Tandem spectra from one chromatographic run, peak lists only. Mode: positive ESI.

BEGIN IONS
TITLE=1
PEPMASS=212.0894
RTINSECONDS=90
168.068 100
196.061 23
168.923 13
131.061 13
163.038 13
139.056 12
180.068 12
105.030 12
184.062 12
179.058 11
169.068 10
167.055 10
182.074 10
181.072 10
107.065 10
48.053 9
113.880 9
130.037 9
END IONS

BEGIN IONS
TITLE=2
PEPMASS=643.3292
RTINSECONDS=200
229.154 100
415.183 51
387.185 33
230.158 32
286.140 23
643.327 21
245.077 20
229.182 20
397.179 16
287.146 15
141.015 13
185.056 13
391.092 12
400.154 12
228.131 11
365.122 11
116.071 11
202.119 11
END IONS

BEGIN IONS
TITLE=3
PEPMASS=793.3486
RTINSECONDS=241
229.154 100
230.161 27
572.538 14
541.234 14
593.914 14
748.809 13
779.346 13
380.244 13
567.190 12
700.246 12
697.715 12
584.213 12
585.226 12
396.077 11
455.173 11
686.748 11
642.050 11
195.099 11
END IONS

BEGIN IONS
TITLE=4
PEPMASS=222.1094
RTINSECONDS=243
179.057 100
153.041 23
152.049 19
170.063 16
151.045 13
207.053 13
128.051 13
180.068 12
125.040 12
149.036 12
137.133 11
197.075 11
181.075 11
165.885 10
154.932 10
119.015 10
130.041 9
130.082 9
END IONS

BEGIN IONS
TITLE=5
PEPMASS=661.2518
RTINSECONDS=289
437.195 100
438.194 39
439.199 15
544.277 12
525.028 12
425.044 11
258.194 11
400.958 11
229.138 10
207.057 10
223.088 10
513.735 10
403.078 10
417.058 10
520.247 10
247.047 9
263.094 9
303.131 9
END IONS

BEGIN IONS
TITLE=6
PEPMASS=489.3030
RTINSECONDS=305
489.299 100
413.264 44
470.291 29
414.269 11
269.840 10
228.909 9
213.087 9
229.156 9
431.277 9
466.223 9
471.289 9
161.099 9
221.103 9
471.327 8
144.091 8
178.049 8
132.094 8
125.084 8
END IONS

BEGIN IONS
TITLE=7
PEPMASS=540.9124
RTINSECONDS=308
379.031 100
381.031 58
540.905 48
352.949 47
153.001 46
354.945 45
355.953 34
202.954 31
380.031 25
200.950 23
210.069 23
382.037 21
334.941 16
86.096 15
353.949 15
383.042 15
538.914 15
180.805 15
END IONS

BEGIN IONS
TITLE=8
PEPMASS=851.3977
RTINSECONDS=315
437.191 100
438.197 38
95.934 16
210.764 16
440.204 16
526.847 16
844.116 15
604.047 15
418.211 13
176.065 13
440.905 13
295.227 13
311.150 13
439.202 12
356.914 12
751.279 12
142.938 12
533.157 12
END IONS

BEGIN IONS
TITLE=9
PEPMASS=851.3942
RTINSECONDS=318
437.195 100
438.196 28
439.198 20
227.097 14
814.063 13
120.086 12
353.229 12
629.380 11
438.343 11
551.167 11
267.104 11
525.233 11
452.247 10
609.247 10
807.955 10
253.091 10
710.845 10
736.361 10
END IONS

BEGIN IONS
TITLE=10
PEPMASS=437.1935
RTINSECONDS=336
437.195 100
109.063 11
364.658 11
124.081 10
218.116 10
236.087 10
292.178 10
203.004 10
147.927 10
162.944 10
327.158 10
272.147 9
238.190 9
163.991 9
359.265 9
303.121 9
304.118 9
309.211 9
END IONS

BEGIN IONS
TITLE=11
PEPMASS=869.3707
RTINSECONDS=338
437.194 100
438.197 36
453.164 27
605.548 13
455.171 13
438.163 12
439.191 11
332.193 11
506.341 10
579.163 10
696.371 10
438.334 10
371.075 9
455.063 9
464.756 9
735.266 9
101.067 9
749.951 9
END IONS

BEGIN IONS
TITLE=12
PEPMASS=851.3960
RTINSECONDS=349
437.194 100
438.198 45
439.199 13
416.213 6
282.133 5
605.357 4
808.007 4
338.900 4
119.082 4
120.090 4
572.314 4
224.170 4
574.089 4
413.117 4
275.113 4
359.959 4
460.182 4
387.856 3
END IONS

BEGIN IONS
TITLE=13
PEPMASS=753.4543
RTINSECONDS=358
437.194 100
438.198 21
339.252 20
250.097 9
337.234 8
126.054 7
176.063 7
471.172 7
142.929 7
338.222 7
476.156 6
438.314 6
451.952 6
483.812 6
366.125 6
453.184 6
340.182 6
455.160 6
END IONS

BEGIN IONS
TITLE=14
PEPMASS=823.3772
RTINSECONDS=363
437.194 100
438.196 38
409.171 14
410.180 8
439.304 7
329.128 7
439.207 7
371.155 6
551.325 6
280.230 6
281.139 6
119.077 6
538.748 6
273.085 5
437.266 5
241.947 5
335.957 5
500.249 5
END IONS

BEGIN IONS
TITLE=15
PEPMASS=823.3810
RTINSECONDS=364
437.194 100
438.199 45
409.177 12
447.138 9
615.484 9
686.315 8
209.119 8
688.186 8
272.928 8
722.098 8
413.299 7
299.199 7
437.277 7
522.935 7
457.122 7
588.713 7
701.285 7
728.426 7
END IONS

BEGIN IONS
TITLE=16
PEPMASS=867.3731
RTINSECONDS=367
453.169 100
454.171 19
437.193 18
551.126 14
455.164 10
456.173 7
282.287 6
605.538 6
455.313 6
263.236 6
367.244 6
215.045 6
438.194 6
415.206 5
374.194 5
313.284 5
393.328 5
437.033 5
END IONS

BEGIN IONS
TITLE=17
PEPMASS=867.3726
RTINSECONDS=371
453.168 100
454.172 42
455.167 17
437.191 15
454.338 4
452.269 4
438.208 4
312.261 4
437.274 4
533.429 4
204.116 3
456.174 3
END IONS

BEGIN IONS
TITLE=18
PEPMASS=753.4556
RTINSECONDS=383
437.194 100
337.228 27
438.194 22
439.199 16
337.195 15
339.246 15
440.200 15
624.204 12
335.219 8
601.198 8
340.245 8
352.157 8
441.110 8
258.123 7
343.192 7
335.316 7
614.380 7
126.049 7
END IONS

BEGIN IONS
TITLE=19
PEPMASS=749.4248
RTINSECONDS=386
437.191 100
335.219 25
438.196 23
339.250 15
337.101 14
337.198 13
138.052 12
184.077 11
337.232 10
576.751 9
263.230 9
209.022 9
511.130 8
334.202 8
280.227 8
152.056 8
119.086 8
281.143 8
END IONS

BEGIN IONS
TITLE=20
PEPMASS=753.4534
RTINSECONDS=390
437.191 100
339.249 53
438.194 44
340.255 25
338.243 11
314.325 9
498.503 8
337.098 8
369.139 8
156.135 8
227.201 8
269.902 8
119.082 8
357.147 7
204.086 7
438.284 7
338.103 7
411.192 7
END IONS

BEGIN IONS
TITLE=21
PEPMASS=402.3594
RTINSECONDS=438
283.265 100
284.267 28
174.053 18
266.095 11
384.330 11
168.043 11
83.047 11
84.961 11
127.046 11
149.131 10
274.148 10
285.286 10
316.143 10
340.359 10
111.072 10
133.099 10
200.064 10
234.900 10
END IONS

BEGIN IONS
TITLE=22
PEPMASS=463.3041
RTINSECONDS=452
463.304 100
294.313 13
156.075 8
337.165 8
377.188 7
225.166 6
460.976 6
112.109 6
140.066 6
270.255 6
84.041 6
201.103 5
367.431 5
127.034 5
127.080 5
203.030 5
409.167 5
158.078 5
END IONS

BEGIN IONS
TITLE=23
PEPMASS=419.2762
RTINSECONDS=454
419.277 100
293.136 30
297.276 25
84.049 17
215.139 17
119.082 16
150.026 15
283.200 14
375.320 14
177.064 14
416.372 14
101.071 14
234.115 13
121.064 13
223.047 13
122.063 13
187.146 13
386.229 13
END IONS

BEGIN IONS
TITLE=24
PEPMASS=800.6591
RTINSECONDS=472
184.073 100
264.268 22
602.587 14
620.594 11
185.081 10
125.000 9
782.652 9
204.085 9
252.265 8
661.602 7
621.599 7
603.597 6
560.505 6
265.270 5
272.262 5
138.843 5
590.589 4
335.287 4
END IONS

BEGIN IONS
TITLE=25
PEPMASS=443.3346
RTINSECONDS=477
443.335 100
242.176 15
184.073 15
147.111 12
149.061 10
297.290 10
249.183 10
93.072 10
182.080 10
195.118 10
148.084 9
261.134 9
125.078 9
319.264 9
235.205 9
239.160 8
368.060 8
95.086 8
END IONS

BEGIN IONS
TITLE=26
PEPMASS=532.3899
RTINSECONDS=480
532.388 100
218.085 12
343.218 12
489.297 11
508.379 10
93.064 9
249.023 9
121.023 9
261.163 9
286.306 9
139.023 9
135.116 9
150.055 9
309.177 9
184.073 9
417.318 9
278.171 9
255.108 8
END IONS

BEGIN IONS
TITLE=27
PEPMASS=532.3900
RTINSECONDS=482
532.394 100
134.050 69
489.299 65
129.105 60
132.094 60
95.083 59
310.314 59
209.148 58
121.064 56
298.148 56
232.079 55
235.105 55
291.197 53
276.097 52
325.195 52
221.142 50
491.309 50
117.062 50
END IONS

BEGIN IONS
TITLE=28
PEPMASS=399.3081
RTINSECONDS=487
399.307 100
264.264 15
296.289 13
86.096 7
264.324 7
222.125 7
159.116 7
121.099 6
151.097 6
105.069 6
156.182 6
184.063 6
95.082 6
239.249 6
265.265 6
299.171 6
297.293 6
82.063 6
END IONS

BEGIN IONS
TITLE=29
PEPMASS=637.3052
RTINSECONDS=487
581.242 100
393.089 49
525.180 45
321.242 31
582.247 29
337.023 27
637.306 26
526.192 25
184.073 19
147.115 16
583.249 15
308.261 15
281.133 14
336.260 14
634.459 14
260.996 13
286.303 12
177.122 12
END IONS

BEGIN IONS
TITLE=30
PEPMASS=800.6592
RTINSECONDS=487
184.072 100
264.267 23
602.584 14
603.591 13
620.595 12
185.075 8
265.266 7
590.585 7
783.657 6
560.502 6
86.093 5
107.083 5
252.268 5
662.642 5
621.596 5
782.644 5
282.280 5
264.301 5
END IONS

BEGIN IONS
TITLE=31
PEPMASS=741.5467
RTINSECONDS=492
603.534 100
682.484 53
741.549 52
184.072 46
558.486 43
118.084 26
264.274 25
111.985 23
604.538 21
600.512 20
168.069 20
272.173 19
164.007 19
683.483 18
137.131 18
377.273 18
684.487 18
329.244 17
END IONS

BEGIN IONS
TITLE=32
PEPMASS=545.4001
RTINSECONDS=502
545.401 100
119.084 40
486.540 19
263.128 15
120.088 15
212.123 15
136.086 13
335.226 12
319.254 12
134.094 12
179.101 12
86.102 11
284.768 11
543.462 11
347.262 11
140.063 11
250.185 11
247.089 10
END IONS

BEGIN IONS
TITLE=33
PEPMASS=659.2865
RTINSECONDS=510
659.288 100
264.271 54
520.516 25
335.256 23
119.083 22
640.294 22
379.300 22
583.249 22
329.240 22
327.241 18
301.139 18
374.283 17
521.513 17
502.504 15
639.319 15
147.080 15
331.254 15
351.252 14
END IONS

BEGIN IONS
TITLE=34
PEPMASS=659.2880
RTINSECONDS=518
659.288 100
639.316 8
119.085 7
433.151 7
582.255 6
184.072 6
583.250 6
502.500 6
526.188 4
388.197 4
638.660 4
115.054 4
339.160 4
520.511 4
133.068 4
351.256 4
400.270 4
521.509 4
END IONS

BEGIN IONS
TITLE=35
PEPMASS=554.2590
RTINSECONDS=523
554.257 100
552.649 34
551.636 20
209.870 19
287.070 19
410.278 19
258.275 18
322.247 17
427.223 17
551.353 17
551.401 17
229.045 17
123.080 16
126.062 16
132.089 16
209.116 16
492.539 16
508.293 16
END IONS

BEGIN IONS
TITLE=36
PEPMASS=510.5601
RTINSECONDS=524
510.561 100
508.567 25
254.282 18
282.316 15
184.073 15
252.280 15
492.546 13
253.077 13
256.287 12
101.043 12
286.312 11
505.733 11
119.080 11
368.201 10
149.061 10
109.098 10
162.145 10
322.205 10
END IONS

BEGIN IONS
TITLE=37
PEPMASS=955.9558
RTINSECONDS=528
321.238 100
319.262 81
637.304 55
659.287 52
323.175 33
321.204 32
322.202 32
322.265 29
323.104 27
322.174 26
322.235 26
660.292 24
581.254 23
638.308 21
754.580 21
553.306 21
279.197 20
317.252 20
END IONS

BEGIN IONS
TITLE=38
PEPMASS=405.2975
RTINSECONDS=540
182.083 100
184.071 67
403.394 27
124.995 26
204.116 26
217.046 25
403.319 25
177.122 25
122.068 24
264.271 24
181.091 23
202.922 23
266.270 23
123.111 23
250.171 22
245.164 22
361.307 22
265.159 21
END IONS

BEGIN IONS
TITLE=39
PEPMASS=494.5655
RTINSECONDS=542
494.566 100
478.534 8
256.256 5
270.314 5
283.259 5
297.143 3
125.071 3
219.163 3
136.062 3
204.151 3
140.067 3
305.966 3
209.071 3
237.084 3
121.099 3
347.403 3
433.914 3
124.086 3
END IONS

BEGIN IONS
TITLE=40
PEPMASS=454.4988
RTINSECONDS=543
454.503 100
198.222 23
140.066 22
436.487 21
452.517 21
452.345 18
207.066 17
189.126 16
86.092 15
181.158 15
226.253 15
107.081 15
333.227 15
169.091 14
181.118 14
321.232 14
153.070 14
177.125 14
END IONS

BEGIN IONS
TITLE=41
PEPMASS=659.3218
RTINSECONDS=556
659.326 100
118.088 12
215.109 9
655.874 9
330.146 9
179.065 8
265.246 8
109.028 8
167.147 8
117.088 8
135.005 8
138.052 8
145.121 8
381.307 8
656.495 8
365.254 8
389.298 8
438.247 8
END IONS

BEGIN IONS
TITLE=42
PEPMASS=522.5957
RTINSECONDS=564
522.597 100
270.313 7
270.281 5
412.426 4
184.077 4
159.074 4
271.324 4
481.526 4
177.159 4
239.148 4
148.089 4
134.087 3
242.289 3
279.921 3
305.274 3
307.198 3
284.287 3
504.477 3
END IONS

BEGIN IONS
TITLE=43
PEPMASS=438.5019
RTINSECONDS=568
438.504 100
326.306 21
163.114 13
296.136 13
132.103 12
333.321 12
160.107 11
298.274 11
83.085 11
121.042 11
95.083 10
109.103 10
149.130 10
271.069 10
137.094 10
111.040 10
122.092 10
178.875 9
END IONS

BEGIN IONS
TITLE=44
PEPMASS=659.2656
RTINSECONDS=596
509.185 100
335.178 53
271.206 50
565.248 49
510.190 43
279.116 43
453.124 40
215.139 25
621.307 25
223.052 22
659.272 20
566.248 17
213.165 14
193.040 14
583.261 12
336.186 11
241.203 10
73.025 10
END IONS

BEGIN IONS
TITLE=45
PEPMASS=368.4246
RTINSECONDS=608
368.424 100
324.327 27
124.996 26
268.262 22
95.085 20
113.095 17
335.288 17
247.235 15
99.078 15
109.097 15
100.074 14
86.093 14
184.074 13
187.073 13
99.041 13
342.757 13
121.099 12
151.145 12
END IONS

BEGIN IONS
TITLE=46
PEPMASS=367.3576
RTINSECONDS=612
101.069 100
324.326 93
184.070 73
123.116 56
294.159 52
95.087 48
108.918 48
121.101 48
179.115 47
227.169 45
205.103 44
106.109 42
226.116 40
85.097 39
171.100 39
191.179 39
97.063 38
86.095 37
END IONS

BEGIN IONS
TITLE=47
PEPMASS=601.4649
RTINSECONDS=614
601.462 100
264.268 33
599.508 22
124.085 20
598.623 13
123.113 13
189.131 13
321.281 13
214.017 13
297.311 13
175.154 12
599.549 12
463.391 11
514.537 11
133.094 11
208.132 11
483.550 11
184.075 10
END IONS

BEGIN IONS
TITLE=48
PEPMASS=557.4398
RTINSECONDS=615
557.440 100
555.567 18
85.097 15
554.556 14
118.083 11
261.150 10
509.550 9
176.094 9
314.181 8
331.270 8
101.069 8
125.084 8
239.200 8
361.828 8
208.140 8
429.000 7
95.085 7
459.381 7
END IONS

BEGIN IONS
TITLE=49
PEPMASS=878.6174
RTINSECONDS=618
518.490 100
536.503 95
537.510 71
264.269 63
519.492 56
698.555 48
860.612 38
506.498 37
283.998 33
861.604 30
536.556 28
282.274 27
578.509 26
689.655 26
184.073 25
690.646 25
284.302 24
520.497 23
END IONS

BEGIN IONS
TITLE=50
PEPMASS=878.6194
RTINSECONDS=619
536.503 100
518.494 75
537.507 53
264.267 39
184.073 37
519.497 33
699.561 25
285.007 24
875.656 22
506.501 21
305.974 20
265.275 18
690.648 18
268.003 17
689.642 16
538.523 16
860.601 15
227.202 14
END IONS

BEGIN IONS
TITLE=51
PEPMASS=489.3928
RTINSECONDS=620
174.049 100
240.108 89
489.391 72
324.196 61
270.246 57
129.069 56
443.389 56
487.304 52
448.190 51
109.059 50
339.310 50
444.381 50
165.161 48
161.127 47
266.123 47
105.067 46
110.068 46
258.248 46
END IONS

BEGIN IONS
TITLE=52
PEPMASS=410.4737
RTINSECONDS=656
410.476 100
408.329 36
95.083 24
264.275 20
212.151 17
186.217 15
86.093 15
280.297 14
109.100 14
219.207 14
97.098 13
83.093 13
231.131 13
265.277 13
294.210 13
284.298 12
312.190 12
149.022 11
END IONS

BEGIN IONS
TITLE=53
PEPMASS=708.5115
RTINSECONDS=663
607.388 100
663.444 79
184.073 68
608.394 66
551.325 60
227.203 41
664.457 34
496.262 34
495.273 33
185.075 25
138.141 22
706.456 19
552.329 19
95.081 16
60.090 16
124.998 16
482.535 16
668.601 16
END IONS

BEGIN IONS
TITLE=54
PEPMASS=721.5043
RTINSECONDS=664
184.073 100
685.431 23
663.444 18
551.318 16
719.490 15
264.268 15
185.071 15
267.263 15
577.519 14
664.464 13
717.513 12
719.429 12
164.003 12
377.269 12
184.837 12
123.113 11
211.174 11
308.303 11
END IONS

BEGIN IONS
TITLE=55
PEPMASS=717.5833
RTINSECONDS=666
184.073 100
577.523 23
264.268 21
265.275 11
607.385 11
518.509 9
578.513 8
579.521 8
575.503 8
605.546 8
715.532 8
308.289 7
118.082 7
283.263 7
185.074 7
211.067 7
339.287 7
518.548 7
END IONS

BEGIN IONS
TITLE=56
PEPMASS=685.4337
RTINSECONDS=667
685.437 100
682.611 10
124.086 8
250.144 6
681.610 6
683.555 5
462.321 5
609.482 5
129.070 5
548.495 5
184.075 5
211.084 5
148.028 5
148.123 5
343.258 5
593.366 5
316.277 4
681.413 4
END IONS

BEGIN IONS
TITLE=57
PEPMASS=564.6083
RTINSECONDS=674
564.605 100
282.282 22
299.305 16
562.530 15
264.268 15
310.305 14
308.295 13
95.104 11
479.528 11
508.538 11
270.291 10
514.451 10
547.519 10
369.209 9
270.235 9
544.499 9
415.209 9
124.086 9
END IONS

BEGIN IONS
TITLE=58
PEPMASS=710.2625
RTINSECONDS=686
667.238 100
663.455 65
708.264 59
669.236 49
670.242 34
668.241 33
710.262 30
708.520 15
664.458 14
686.249 12
608.401 8
708.382 8
708.636 8
707.566 8
665.463 8
175.136 7
672.239 7
687.251 7
END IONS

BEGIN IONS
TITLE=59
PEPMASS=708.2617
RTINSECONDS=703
667.238 100
708.266 42
669.237 42
668.236 35
184.073 34
706.572 24
663.447 22
704.459 16
664.456 16
705.576 16
670.241 15
280.134 13
231.191 12
515.910 12
705.671 12
706.492 12
124.081 12
685.257 12
END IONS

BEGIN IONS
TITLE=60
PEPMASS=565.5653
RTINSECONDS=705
310.311 100
264.265 92
282.278 71
565.570 50
311.316 37
101.069 36
95.084 35
281.290 35
562.527 34
213.166 34
319.303 32
345.238 31
532.506 29
97.104 29
133.085 28
285.294 28
256.255 28
124.082 26
END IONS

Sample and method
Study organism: Pseudomonas aeruginosa group
Instrument: maXis
Sample: setting: pH 7.5; health: cystic fibrosis; material: sputum culture in artificial CF medium
Title: WinCF pH Experiments
